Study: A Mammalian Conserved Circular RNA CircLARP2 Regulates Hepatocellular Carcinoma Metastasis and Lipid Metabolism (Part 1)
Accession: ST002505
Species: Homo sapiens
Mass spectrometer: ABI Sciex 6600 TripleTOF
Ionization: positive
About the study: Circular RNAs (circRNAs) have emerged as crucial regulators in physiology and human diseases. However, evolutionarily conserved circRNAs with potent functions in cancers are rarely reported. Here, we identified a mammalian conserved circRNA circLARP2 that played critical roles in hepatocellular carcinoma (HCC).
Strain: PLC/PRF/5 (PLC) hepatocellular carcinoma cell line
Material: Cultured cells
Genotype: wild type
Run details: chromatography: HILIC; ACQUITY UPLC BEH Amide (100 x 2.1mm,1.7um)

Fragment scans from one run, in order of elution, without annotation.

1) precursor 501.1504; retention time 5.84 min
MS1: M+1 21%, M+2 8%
501.152: 18
360.143: 12
360.105: 99
305.080: 18
305.062: 12
219.068: 100
176.053: 6
173.025: 12
164.031: 29
120.001: 6
70.066: 6

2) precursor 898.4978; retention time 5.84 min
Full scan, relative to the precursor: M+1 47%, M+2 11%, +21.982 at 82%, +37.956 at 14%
898.499: 100
880.503: 2
781.441: 3
781.414: 3
763.394: 1
763.379: 1
710.429: 2
710.392: 5
692.406: 1
692.383: 2
641.368: 4
611.329: 2
611.291: 1
593.289: 1

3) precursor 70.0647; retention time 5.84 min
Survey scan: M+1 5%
70.063: 100

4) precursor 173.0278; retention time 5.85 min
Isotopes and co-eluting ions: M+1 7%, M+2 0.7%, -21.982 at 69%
127.082: 100

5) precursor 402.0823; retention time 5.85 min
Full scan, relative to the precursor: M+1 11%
305.057: 4
164.029: 100
136.057: 4
120.004: 11
62.979: 4

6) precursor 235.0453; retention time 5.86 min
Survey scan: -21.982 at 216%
199.061: 100
70.063: 100

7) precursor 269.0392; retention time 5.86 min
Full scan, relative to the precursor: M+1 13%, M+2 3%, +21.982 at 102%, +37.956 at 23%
195.002: 33
176.988: 33
164.034: 33
123.056: 100
110.067: 33
86.095: 33

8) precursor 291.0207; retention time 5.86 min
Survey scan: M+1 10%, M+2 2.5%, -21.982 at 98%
291.020: 20
198.978: 100

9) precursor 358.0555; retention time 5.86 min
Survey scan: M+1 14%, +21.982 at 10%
257.001: 7
217.008: 7
173.021: 7
164.029: 100
120.003: 56
112.958: 7
70.068: 15
62.978: 7

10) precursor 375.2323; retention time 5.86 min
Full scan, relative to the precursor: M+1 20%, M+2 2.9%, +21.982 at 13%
271.183: 67
270.198: 67
242.199: 100
225.159: 67
211.138: 33
183.147: 33
175.118: 67
173.125: 33
157.111: 33
144.078: 33
143.076: 67
115.081: 33
70.068: 33
70.063: 67

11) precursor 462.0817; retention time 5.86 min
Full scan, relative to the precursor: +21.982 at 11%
429.085: 6
341.022: 6
341.004: 6
321.026: 6
305.077: 12
305.053: 6
277.001: 6
186.014: 6
180.004: 100
175.113: 6
164.023: 23
135.974: 12
73.083: 6
72.074: 6

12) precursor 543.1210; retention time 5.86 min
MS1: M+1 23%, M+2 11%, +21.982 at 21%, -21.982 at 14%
446.110: 68
446.083: 51
424.026: 17
402.111: 34
402.066: 85
305.097: 34
305.075: 34
305.063: 85
261.067: 17
261.028: 17
164.041: 34
164.029: 100
120.006: 34

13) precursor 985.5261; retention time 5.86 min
985.512: 100
982.457: 2
967.512: 2
925.840: 2
896.496: 2
896.462: 2
878.458: 2
809.465: 7
809.393: 2
799.441: 11
791.412: 2
639.370: 2
639.320: 2
180.002: 2

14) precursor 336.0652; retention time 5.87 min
318.051: 33
203.060: 33
203.046: 33
195.021: 100
160.985: 100
160.975: 33
132.988: 33
62.979: 67

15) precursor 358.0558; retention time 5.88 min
261.046: 6
173.025: 6
164.029: 100
132.049: 6
119.998: 37
70.061: 6
62.978: 6

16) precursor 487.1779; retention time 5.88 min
305.065: 100
204.975: 100
186.129: 100
144.932: 100

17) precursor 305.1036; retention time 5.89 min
260.085: 3
176.064: 10
175.001: 3
174.025: 3
174.010: 8
164.027: 100
120.005: 42
62.979: 14

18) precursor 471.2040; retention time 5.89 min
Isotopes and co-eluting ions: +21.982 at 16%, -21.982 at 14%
471.209: 100
358.124: 14
351.191: 4
351.172: 12
251.101: 4
243.090: 6
226.066: 4
189.008: 4
189.001: 4
169.105: 2
165.031: 2
155.047: 2
143.039: 2
123.052: 8

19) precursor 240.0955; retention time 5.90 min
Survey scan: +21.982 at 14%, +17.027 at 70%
169.057: 100
152.021: 50
151.043: 50
75.065: 50

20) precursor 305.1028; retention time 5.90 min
269.083: 4
176.055: 8
174.023: 6
174.012: 9
173.031: 4
164.027: 100
120.003: 52
62.982: 13

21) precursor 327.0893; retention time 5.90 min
309.128: 18
309.071: 37
239.003: 18
238.990: 18
195.082: 18
176.060: 18
164.025: 18
141.989: 100
119.997: 18
118.992: 18
98.979: 18

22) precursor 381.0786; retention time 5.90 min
381.079: 100
363.197: 50
321.199: 50
308.076: 100
284.088: 50
263.064: 50
263.048: 50
261.067: 50
238.074: 50
207.113: 50
203.044: 50
128.955: 50

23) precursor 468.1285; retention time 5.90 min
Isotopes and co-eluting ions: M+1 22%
349.066: 5
349.050: 5
336.031: 5
336.003: 21
327.089: 59
327.046: 10
310.063: 5
283.174: 5
283.021: 5
283.006: 5
238.997: 10
164.027: 100
119.994: 10
62.991: 5

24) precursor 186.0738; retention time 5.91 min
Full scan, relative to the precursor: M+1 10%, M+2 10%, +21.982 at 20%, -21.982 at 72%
127.009: 50
127.003: 100
118.995: 50
112.074: 50

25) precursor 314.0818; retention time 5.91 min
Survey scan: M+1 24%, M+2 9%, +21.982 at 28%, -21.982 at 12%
173.027: 50
173.014: 100
70.063: 50

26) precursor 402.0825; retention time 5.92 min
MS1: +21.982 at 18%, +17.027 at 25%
305.063: 8
271.162: 4
261.083: 8
261.040: 4
251.090: 4
200.141: 4
195.023: 8
186.008: 4
175.116: 8
164.027: 100
146.978: 4
120.014: 4
119.998: 20
70.066: 4

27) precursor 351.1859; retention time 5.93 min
315.151: 25
231.148: 100
231.138: 50
210.017: 25
205.063: 25
189.136: 25
172.087: 100
170.086: 25
164.031: 25
146.014: 25
128.066: 100
112.075: 50
87.075: 25
70.064: 25

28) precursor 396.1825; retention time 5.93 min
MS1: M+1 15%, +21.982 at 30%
339.184: 33
339.156: 67
325.163: 33
293.152: 33
277.062: 33
267.068: 33
254.107: 33
232.989: 33
232.972: 33
210.025: 33
189.030: 33
189.020: 100
169.057: 33
119.998: 33

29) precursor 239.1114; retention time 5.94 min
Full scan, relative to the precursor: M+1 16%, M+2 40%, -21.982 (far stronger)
180.053: 50
102.048: 50
74.064: 100

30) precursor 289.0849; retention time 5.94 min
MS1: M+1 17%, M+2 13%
228.065: 50
200.081: 50
176.122: 100
175.115: 50
164.025: 50
154.042: 50
133.024: 50
96.038: 50
84.076: 50
70.063: 100
61.009: 50
60.051: 50

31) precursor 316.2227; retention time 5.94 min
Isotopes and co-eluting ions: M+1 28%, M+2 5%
316.222: 39
219.062: 13
200.121: 39
186.114: 13
184.063: 26
171.156: 13
171.139: 13
166.063: 13
144.103: 26
144.096: 26
102.047: 13
100.079: 100
84.079: 13
72.078: 13

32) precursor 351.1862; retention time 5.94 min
274.127: 30
231.155: 59
231.140: 100
172.113: 15
172.095: 30
164.023: 15
146.019: 15
130.086: 30
128.070: 74
120.009: 30
112.084: 15
112.069: 15
87.079: 15
86.071: 15

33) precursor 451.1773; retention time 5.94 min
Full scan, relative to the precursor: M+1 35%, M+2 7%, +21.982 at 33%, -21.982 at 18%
421.155: 67
354.149: 100
354.128: 100
354.112: 67
324.120: 33
322.127: 33
278.066: 33
257.075: 33
257.061: 33
248.022: 33
239.071: 67
235.105: 33
235.085: 33
138.046: 67

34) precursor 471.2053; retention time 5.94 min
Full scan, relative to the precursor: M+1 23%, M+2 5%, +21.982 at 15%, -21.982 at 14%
453.208: 19
358.119: 100
351.162: 73
268.125: 19
243.118: 19
243.096: 38
238.079: 19
225.083: 10
183.147: 10
179.994: 10
155.038: 10
141.099: 10
123.061: 19
123.052: 19

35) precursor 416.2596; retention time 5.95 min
416.255: 100
399.253: 18
399.231: 35
225.182: 18
169.098: 18
157.115: 18
157.099: 9
129.057: 9
128.950: 9
112.083: 9
111.042: 18
110.069: 9
72.080: 9
70.063: 18

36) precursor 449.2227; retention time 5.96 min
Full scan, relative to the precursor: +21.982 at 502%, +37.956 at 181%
246.140: 67
229.112: 100
228.133: 67
212.109: 33
212.081: 33
204.084: 67
200.137: 33
187.101: 33
186.074: 33
166.094: 33
164.022: 33
144.926: 33
126.061: 67
126.047: 100

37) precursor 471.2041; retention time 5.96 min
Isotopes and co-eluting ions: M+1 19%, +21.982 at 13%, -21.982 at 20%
358.135: 57
358.111: 100
351.175: 57
320.985: 14
304.991: 14
243.096: 57
240.130: 29
238.072: 14
226.075: 14
169.092: 14
143.025: 14
128.952: 14
123.050: 14
70.064: 14

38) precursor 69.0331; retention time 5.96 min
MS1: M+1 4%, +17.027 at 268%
41.043: 100

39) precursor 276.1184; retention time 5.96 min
276.120: 100
148.036: 50
132.073: 50
90.055: 50
87.044: 50

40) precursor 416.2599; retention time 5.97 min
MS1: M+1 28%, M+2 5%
416.255: 100
399.236: 30
288.207: 45
211.136: 15
197.093: 15
186.131: 15
169.107: 30
157.108: 15
152.057: 15
140.080: 15
129.054: 15
84.079: 15
71.083: 15
70.063: 30

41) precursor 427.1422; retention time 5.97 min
397.125: 50
397.091: 50
307.105: 100
307.083: 50
279.002: 50
144.932: 100

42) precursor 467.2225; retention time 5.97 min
449.216: 40
419.187: 27
321.146: 40
304.189: 27
304.162: 100
286.152: 40
258.157: 27
223.126: 13
182.074: 13
175.113: 13
158.089: 13
140.086: 27
115.093: 40
70.064: 40

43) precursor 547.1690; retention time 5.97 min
406.142: 100
404.911: 7
304.140: 7
164.029: 27
129.099: 7

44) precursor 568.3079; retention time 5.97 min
550.290: 33
417.997: 33
417.980: 33
411.030: 33
372.191: 100
367.002: 33
283.132: 67
164.032: 67

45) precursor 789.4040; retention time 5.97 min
789.412: 100
700.326: 9
406.136: 9
406.116: 18
164.029: 9

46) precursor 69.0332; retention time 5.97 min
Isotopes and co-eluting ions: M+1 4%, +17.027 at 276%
41.039: 100

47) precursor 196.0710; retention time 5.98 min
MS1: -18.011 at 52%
150.069: 100
150.054: 100
137.100: 50
113.987: 100
89.002: 50
69.996: 50
57.030: 50

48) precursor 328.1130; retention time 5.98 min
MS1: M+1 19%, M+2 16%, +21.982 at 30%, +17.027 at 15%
196.065: 100
150.067: 34
150.057: 8
141.984: 4
119.995: 4

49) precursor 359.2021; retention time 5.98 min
359.205: 100
229.136: 33
229.127: 100
211.110: 33
178.063: 33
175.118: 100
158.083: 33
157.956: 33
116.067: 33
115.087: 67
115.078: 33
114.069: 67
112.089: 67
70.064: 67

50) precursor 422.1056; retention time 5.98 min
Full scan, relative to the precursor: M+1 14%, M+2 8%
406.134: 100
406.117: 60
404.103: 60
404.086: 20
404.055: 20
321.056: 20
244.072: 20
226.062: 20
164.018: 20

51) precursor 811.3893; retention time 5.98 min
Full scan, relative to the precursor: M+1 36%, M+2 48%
802.380: 100
305.060: 50
179.998: 50

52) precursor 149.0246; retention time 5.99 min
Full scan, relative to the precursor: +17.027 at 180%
93.034: 100
89.023: 50
75.008: 50
74.002: 50
65.041: 100

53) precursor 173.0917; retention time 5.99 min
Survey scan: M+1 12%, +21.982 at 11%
70.066: 100

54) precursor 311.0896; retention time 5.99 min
162.018: 100
76.019: 100
58.994: 100

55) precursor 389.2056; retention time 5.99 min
389.209: 67
239.010: 67
238.999: 100
238.984: 67
209.960: 33
195.066: 33
172.108: 67
141.980: 67
129.051: 33
128.954: 33
116.070: 33
104.101: 33
89.064: 33
70.063: 67

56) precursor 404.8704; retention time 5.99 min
299.001: 100
201.974: 100
181.988: 100

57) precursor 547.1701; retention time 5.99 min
547.166: 8
406.125: 100
345.181: 8
305.075: 8
254.973: 8
164.034: 31
164.022: 24
119.998: 8

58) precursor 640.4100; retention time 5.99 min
622.242: 50
569.354: 50
499.147: 100
164.013: 50

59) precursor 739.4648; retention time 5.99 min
739.474: 100
640.414: 11
640.390: 11
567.371: 11
357.242: 11

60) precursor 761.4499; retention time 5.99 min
164.029: 100

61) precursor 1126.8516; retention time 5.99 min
1127.183: 33
1126.928: 33
1126.844: 44
1126.551: 100
1126.457: 90

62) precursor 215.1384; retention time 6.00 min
156.074: 50
128.074: 100
118.082: 50
114.051: 50
109.071: 50
100.076: 50
98.976: 50
98.064: 100
70.063: 100
60.084: 50
60.078: 100
58.066: 100

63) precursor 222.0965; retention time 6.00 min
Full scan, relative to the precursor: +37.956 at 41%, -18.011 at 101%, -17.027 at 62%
144.066: 25
144.056: 25
138.061: 50
126.056: 25
98.983: 100
98.053: 25
96.033: 25
84.042: 25
70.068: 25
62.982: 25
55.054: 25

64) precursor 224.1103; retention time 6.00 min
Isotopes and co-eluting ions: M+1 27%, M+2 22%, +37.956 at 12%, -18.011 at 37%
142.081: 33
93.065: 33
86.054: 33
59.056: 100
45.030: 33

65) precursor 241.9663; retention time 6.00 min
197.093: 75
129.099: 25
128.116: 25
128.111: 50
99.102: 50
99.093: 25
85.079: 50
84.087: 50
84.076: 50
71.071: 50
70.067: 25
70.061: 25
59.070: 75
58.064: 100

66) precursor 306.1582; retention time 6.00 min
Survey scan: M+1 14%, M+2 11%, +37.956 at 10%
184.066: 33
175.115: 100
174.066: 33
165.027: 67
164.031: 67
120.000: 100
70.068: 100
62.979: 33

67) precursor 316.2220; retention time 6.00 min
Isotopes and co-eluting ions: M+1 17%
299.171: 25
200.117: 25
144.100: 25
100.075: 100
72.046: 25

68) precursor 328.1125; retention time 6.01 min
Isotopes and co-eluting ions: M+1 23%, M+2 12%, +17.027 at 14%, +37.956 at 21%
196.065: 100
195.475: 4
150.062: 17

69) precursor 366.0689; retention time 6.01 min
234.018: 25
168.067: 50
164.925: 25
138.056: 100
120.958: 25
98.058: 25

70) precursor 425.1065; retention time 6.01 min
327.092: 25
261.935: 25
164.934: 100
164.027: 25
157.946: 25
40.961: 25

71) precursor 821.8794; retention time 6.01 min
819.334: 100
762.068: 100
761.083: 100

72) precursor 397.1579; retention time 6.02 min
269.155: 14
265.106: 14
250.084: 14
219.106: 14
210.015: 19
156.076: 9
146.024: 9
146.014: 9
128.041: 5
110.073: 19
110.063: 9
100.071: 100
84.055: 5
72.044: 5

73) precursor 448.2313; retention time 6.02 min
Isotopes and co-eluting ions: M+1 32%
360.169: 50
342.159: 50
283.132: 50
283.111: 50
280.092: 50
228.150: 50
221.099: 50
211.124: 100
211.104: 100
210.013: 50
164.027: 50
146.015: 50
104.108: 100
104.055: 100

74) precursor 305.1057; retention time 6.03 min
305.102: 10
260.083: 20
192.023: 10
176.066: 30
174.999: 10
174.008: 20
164.036: 100
120.005: 63
69.065: 10
62.977: 10

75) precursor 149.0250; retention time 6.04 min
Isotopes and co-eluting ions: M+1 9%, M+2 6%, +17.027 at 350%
84.040: 50
75.005: 50
65.039: 50
65.006: 100
62.986: 50

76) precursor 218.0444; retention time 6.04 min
158.092: 16
130.084: 16
117.076: 16
116.087: 32
98.969: 16
85.031: 100
72.077: 16
71.067: 16
70.064: 32
56.965: 16

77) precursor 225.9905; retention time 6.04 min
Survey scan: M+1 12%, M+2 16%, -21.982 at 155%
210.959: 100
128.954: 100
84.960: 100

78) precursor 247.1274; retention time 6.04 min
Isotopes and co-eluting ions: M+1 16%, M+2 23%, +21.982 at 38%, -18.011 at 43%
247.124: 50
148.093: 50
142.084: 50
141.104: 50
136.069: 50
124.084: 100
100.071: 50
86.092: 50
83.050: 50
70.060: 50
69.033: 100

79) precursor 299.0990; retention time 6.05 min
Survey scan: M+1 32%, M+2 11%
153.981: 100
150.104: 100

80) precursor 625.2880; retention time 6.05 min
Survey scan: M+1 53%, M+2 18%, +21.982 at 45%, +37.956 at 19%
625.281: 100
537.047: 11
484.102: 11
468.118: 11
305.070: 11
259.141: 11
258.149: 21
164.023: 11

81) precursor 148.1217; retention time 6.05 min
89.049: 100
88.048: 67
85.051: 100
74.005: 67
62.984: 67
58.064: 67
47.041: 33
46.999: 100
46.036: 33
45.037: 67
45.024: 67
44.982: 67
44.020: 33
43.019: 67

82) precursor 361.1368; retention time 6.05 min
344.119: 50
315.139: 50
315.114: 50
292.147: 50
237.082: 50
187.147: 100
157.967: 50
84.079: 100
60.052: 50

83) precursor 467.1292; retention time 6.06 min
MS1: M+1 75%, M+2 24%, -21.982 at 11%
467.134: 100
348.033: 20
335.113: 20
280.081: 20
247.071: 20
221.015: 20
218.096: 20
126.055: 40

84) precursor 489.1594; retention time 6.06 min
489.161: 100
369.116: 33
358.106: 33
207.016: 33

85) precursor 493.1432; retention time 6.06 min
493.138: 100
352.076: 50
351.944: 50
351.067: 50
349.037: 50
328.106: 50
210.007: 50

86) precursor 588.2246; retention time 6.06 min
588.221: 100
468.997: 20
447.105: 40
328.073: 20
213.120: 20

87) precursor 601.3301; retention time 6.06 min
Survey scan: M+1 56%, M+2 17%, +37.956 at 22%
504.294: 25
504.262: 25
407.233: 100
213.130: 25
213.115: 50
70.062: 25

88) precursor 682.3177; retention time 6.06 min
682.308: 100
577.302: 16
449.172: 16
180.000: 16
164.031: 16

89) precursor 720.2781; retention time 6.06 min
720.563: 33
720.492: 100
720.435: 33
720.393: 67
720.367: 33
720.326: 33
720.250: 100

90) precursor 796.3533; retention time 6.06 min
796.484: 67
796.400: 33
796.357: 67
796.337: 100
796.246: 33
796.214: 33
796.162: 33
796.091: 33

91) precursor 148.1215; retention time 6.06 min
89.056: 40
89.051: 60
88.052: 40
85.051: 100
74.009: 80
62.985: 40
60.083: 40
47.039: 40
46.036: 20
45.056: 20
45.035: 60
45.022: 40
44.020: 20
43.022: 20
